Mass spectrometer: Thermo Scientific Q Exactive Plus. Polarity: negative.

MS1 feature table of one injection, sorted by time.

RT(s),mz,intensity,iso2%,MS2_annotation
38,289.9489,1.9e6,24,
38,175.9686,9.7e5,13,
40,386.9389,1.6e7,-,
40,387.9401,7.1e6,-,
40,388.9361,6.5e6,13,
40,500.9192,6.3e6,-,
40,501.9204,4.1e6,-,
40,502.9172,4.1e6,22,
40,614.8992,2.0e6,-,
40,472.9241,1.9e6,-,
40,616.8979,1.7e6,33,
40,730.8787,1.4e6,37,
40,615.9003,1.3e6,-,
40,586.9046,1.3e6,-,
40,473.9253,1.2e6,-,
40,588.9028,1.2e6,34,
40,474.9221,1.1e6,23,
40,729.8806,1.1e6,-,
40,587.9058,9.9e5,-,
41,158.9784,6.0e7,13,
41,272.9587,5.8e7,26,
41,114.9885,5.3e6,13,
41,130.9835,4.9e6,11,
41,288.9363,4.2e6,13,
41,174.9560,4.2e6,-,
41,402.9165,2.9e6,28,
41,244.9638,2.2e6,31,
41,516.8967,1.8e6,43,
42,307.1511,6.1e6,-,C12H23N2O7-
42,279.1561,4.5e6,-,
42,259.0786,4.4e6,-,
42,145.0982,3.2e6,-,
42,309.1667,2.8e6,-,C12H25N2O7-
42,173.1295,1.6e6,-,
42,387.1521,1.5e6,-,
42,233.1507,1.4e6,-,
42,277.1405,1.3e6,-,
42,345.2143,1.1e6,-,
43,154.0622,2.3e7,-,
43,222.0497,3.8e6,-,
43,131.0825,2.4e6,-,
43,226.9661,1.2e6,-,
43,98.9559,1.0e6,-,
44,128.9595,2.8e7,-,
44,112.9856,1.7e7,-,
44,173.1044,4.7e6,-,C6H14N4O2 [M-H]-
44,238.0236,2.6e6,-,
44,130.9576,2.1e6,-,
44,257.0659,1.5e6,-,
44,242.9398,1.1e6,-,
45,203.1038,2.5e6,-,C8H15N2O4-
45,317.1466,1.5e6,-,C12H21N4O6-
45,224.0776,1.2e6,-,
45,241.0597,1.0e6,-,
45,131.0462,7.2e6,-,
45,244.1666,3.1e6,-,
45,260.1252,2.8e6,-,
45,217.1194,1.8e6,-,
45,178.0722,1.7e6,-,
45,321.1303,1.0e6,-,
46,132.0301,1.0e8,-,
46,118.0509,3.0e7,-,
46,145.0618,2.3e7,-,
46,88.0403,8.8e6,-,
46,96.9695,8.3e6,-,
46,189.0516,3.9e6,-,
46,284.0985,3.8e6,-,
46,236.0775,1.4e6,-,
46,115.0035,1.4e6,-,
47,146.0457,3.1e8,1,C5H8NO4-
47,215.0327,1.9e8,34,
47,124.0072,4.1e7,-,
47,174.0883,3.3e7,-,
47,128.0352,2.5e7,-,
47,102.0559,2.1e7,-,
47,253.0564,1.1e7,-,C8H13O9-
47,298.1141,9.7e6,-,C10H20NO9-
47,326.1090,6.9e6,-,
47,286.0808,6.8e6,-,
47,155.0019,6.6e6,-,
47,259.0128,6.0e6,-,
47,176.0564,5.6e6,-,
47,175.0723,3.9e6,-,
47,258.0383,3.6e6,-,
47,245.1254,3.2e6,-,
47,227.1149,2.8e6,-,
47,354.1515,2.4e6,-,
47,222.9778,2.1e6,-,
47,206.0669,1.9e6,-,
47,219.0621,1.9e6,-,
47,250.0932,1.7e6,-,
47,126.0031,1.6e6,-,
47,260.0887,1.6e6,-,
47,205.0829,1.5e6,-,
47,209.0302,1.4e6,-,
47,304.0706,1.4e6,-,
47,272.0650,1.4e6,-,
47,280.1036,1.4e6,-,
47,294.0831,1.4e6,-,
47,243.0180,1.3e6,-,
